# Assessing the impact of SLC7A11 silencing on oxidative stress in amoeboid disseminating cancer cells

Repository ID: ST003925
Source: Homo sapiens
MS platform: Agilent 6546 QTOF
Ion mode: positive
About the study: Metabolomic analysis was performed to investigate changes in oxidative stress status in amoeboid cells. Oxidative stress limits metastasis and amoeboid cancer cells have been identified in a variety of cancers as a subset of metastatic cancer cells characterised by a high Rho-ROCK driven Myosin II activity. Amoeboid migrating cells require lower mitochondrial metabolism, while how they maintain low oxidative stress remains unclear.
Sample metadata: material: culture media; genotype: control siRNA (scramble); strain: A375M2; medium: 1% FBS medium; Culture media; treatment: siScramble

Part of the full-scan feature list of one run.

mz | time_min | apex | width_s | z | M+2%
124.990 | 8.76 | 1.1e5 | 8 | 1 | -
112.038 | 8.76 | 6.4e4 | 9 | - | -
356.012 | 8.76 | 5.4e4 | 8 | 1 | 19
353.979 | 8.76 | 4.0e4 | 11 | 1 | -
113.022 | 8.78 | 1.3e6 | 11 | 1 | 1
305.155 | 8.78 | 9.3e4 | 6 | 1 | -
126.054 | 8.79 | 2.6e6 | 10 | 1 | 1
408.167 | 8.79 | 5.2e5 | 5 | - | -
118.071 | 8.81 | 5.4e4 | 9 | 1 | 7
205.096 | 8.83 | 1.3e6 | 7 | 1 | 1
158.080 | 8.83 | 4.9e5 | 7 | - | -
409.182 | 8.83 | 1.0e5 | 7 | 1 | 5
400.114 | 8.83 | 9.1e4 | 7 | 1 | 3
227.077 | 8.83 | 6.6e4 | 7 | 1 | -
141.056 | 8.83 | 4.6e4 | 7 | - | -
188.069 | 8.84 | 5.9e6 | 7 | 1 | 1
146.059 | 8.84 | 1.6e6 | 7 | 1 | 1
144.080 | 8.84 | 1.1e6 | 7 | 1 | -
118.064 | 8.84 | 1.1e6 | 7 | 1 | -
143.072 | 8.84 | 6.5e5 | 7 | - | -
159.090 | 8.84 | 6.4e5 | 7 | 1 | 1
132.080 | 8.84 | 6.4e5 | 7 | 1 | -
115.053 | 8.84 | 4.4e5 | 7 | 1 | -
117.056 | 8.84 | 4.0e5 | 7 | - | -
170.059 | 8.84 | 4.0e5 | 7 | 1 | 1
142.064 | 8.84 | 3.3e5 | 7 | - | -
130.064 | 8.84 | 2.8e5 | 7 | 1 | 2
117.069 | 8.84 | 9.2e4 | 7 | - | -
160.074 | 8.84 | 6.7e4 | 8 | 1 | -
116.048 | 8.84 | 5.4e4 | 7 | - | -
406.169 | 8.89 | 2.0e5 | 7 | 1 | -
197.127 | 8.98 | 1.2e7 | 8 | 1 | 1
243.132 | 8.98 | 9.4e5 | 8 | 1 | 1
287.095 | 8.98 | 3.0e5 | 6 | 1 | 2
457.041 | 8.98 | 8.5e4 | 8 | 1 | 5
169.132 | 8.98 | 8.2e4 | 7 | 1 | -
215.137 | 8.98 | 7.8e4 | 7 | 1 | -
155.116 | 8.98 | 7.3e4 | 8 | 1 | -
143.080 | 8.98 | 6.8e4 | 10 | - | -
281.079 | 8.98 | 4.9e4 | 7 | 1 | -
523.204 | 8.98 | 4.4e4 | 6 | 1 | -
265.113 | 8.99 | 2.5e5 | 7 | 1 | 2
118.920 | 9.04 | 6.7e4 | 14 | - | -
349.181 | 9.08 | 1.1e5 | 6 | 1 | 3
127.038 | 9.08 | 4.9e4 | 6 | 1 | -
138.021 | 9.13 | 1.9e5 | 8 | 1 | -
357.973 | 9.13 | 1.2e5 | 7 | 1 | 4
182.011 | 9.13 | 7.6e4 | 9 | 1 | -
379.955 | 9.13 | 7.0e4 | 8 | 1 | 4
220.933 | 9.13 | 6.4e4 | 10 | - | -
353.066 | 9.13 | 6.3e4 | 6 | 1 | -
126.054 | 9.14 | 2.5e6 | 9 | 1 | 1
166.046 | 9.14 | 8.2e5 | 9 | 1 | 2
188.028 | 9.14 | 4.1e5 | 7 | 1 | 1
325.068 | 9.14 | 3.9e5 | 5 | 1 | 3
309.091 | 9.14 | 1.6e5 | 5 | 1 | 17
221.112 | 9.14 | 1.4e5 | 7 | 1 | 18
144.064 | 9.14 | 1.3e5 | 9 | 1 | -
237.089 | 9.14 | 6.4e4 | 7 | 1 | -
249.155 | 9.21 | 6.7e4 | 9 | 1 | -
345.103 | 9.24 | 6.5e4 | 8 | 1 | 4
329.108 | 9.26 | 3.3e5 | 7 | 1 | 3
180.062 | 9.26 | 1.5e5 | 9 | 1 | -
119.048 | 9.26 | 5.7e4 | 8 | 1 | 8
261.121 | 9.28 | 1.9e6 | 9 | 1 | 2
307.126 | 9.28 | 9.5e5 | 9 | 1 | 3
135.067 | 9.28 | 5.1e5 | 9 | 1 | 1
165.053 | 9.28 | 1.8e5 | 9 | - | -
123.043 | 9.28 | 1.2e5 | 9 | 1 | -
107.048 | 9.28 | 1.2e5 | 9 | 1 | -
134.059 | 9.28 | 5.9e4 | 9 | - | -
521.035 | 9.28 | 5.3e4 | 9 | 1 | 7
311.155 | 9.29 | 8.9e4 | 4 | 1 | 4
408.167 | 9.31 | 9.6e4 | 7 | 1 | 5
393.206 | 9.33 | 1.2e5 | 5 | 1 | 4
126.054 | 9.36 | 1.6e6 | 7 | 1 | -
166.046 | 9.36 | 4.7e5 | 7 | 1 | 2
188.028 | 9.36 | 1.9e5 | 6 | 1 | -
138.021 | 9.36 | 1.3e5 | 6 | 1 | -
325.068 | 9.36 | 1.1e5 | 5 | 1 | 4
144.064 | 9.36 | 7.1e4 | 7 | 1 | -
357.973 | 9.36 | 6.9e4 | 6 | 1 | -
182.011 | 9.36 | 5.4e4 | 6 | 1 | -
309.091 | 9.36 | 4.7e4 | 4 | 1 | 15
379.954 | 9.36 | 4.5e4 | 6 | 1 | -
221.112 | 9.36 | 4.4e4 | 5 | 1 | 17
377.143 | 9.44 | 2.9e5 | 5 | 1 | 3
246.168 | 9.44 | 2.7e5 | 5 | 1 | 2
399.124 | 9.44 | 1.2e5 | 5 | 1 | 4
187.095 | 9.44 | 4.8e4 | 5 | 1 | -
329.108 | 9.46 | 1.7e6 | 8 | 1 | 2
107.048 | 9.49 | 1.3e5 | 9 | - | -
311.155 | 9.49 | 5.7e4 | 6 | - | -
119.048 | 9.49 | 4.2e4 | 9 | - | -
261.121 | 9.51 | 2.2e6 | 9 | 1 | 2
307.126 | 9.51 | 7.2e5 | 9 | 1 | 3
135.067 | 9.51 | 6.5e5 | 8 | 1 | -
165.053 | 9.51 | 1.3e5 | 9 | - | -
123.043 | 9.51 | 8.1e4 | 10 | - | -
134.059 | 9.51 | 6.9e4 | 9 | - | -
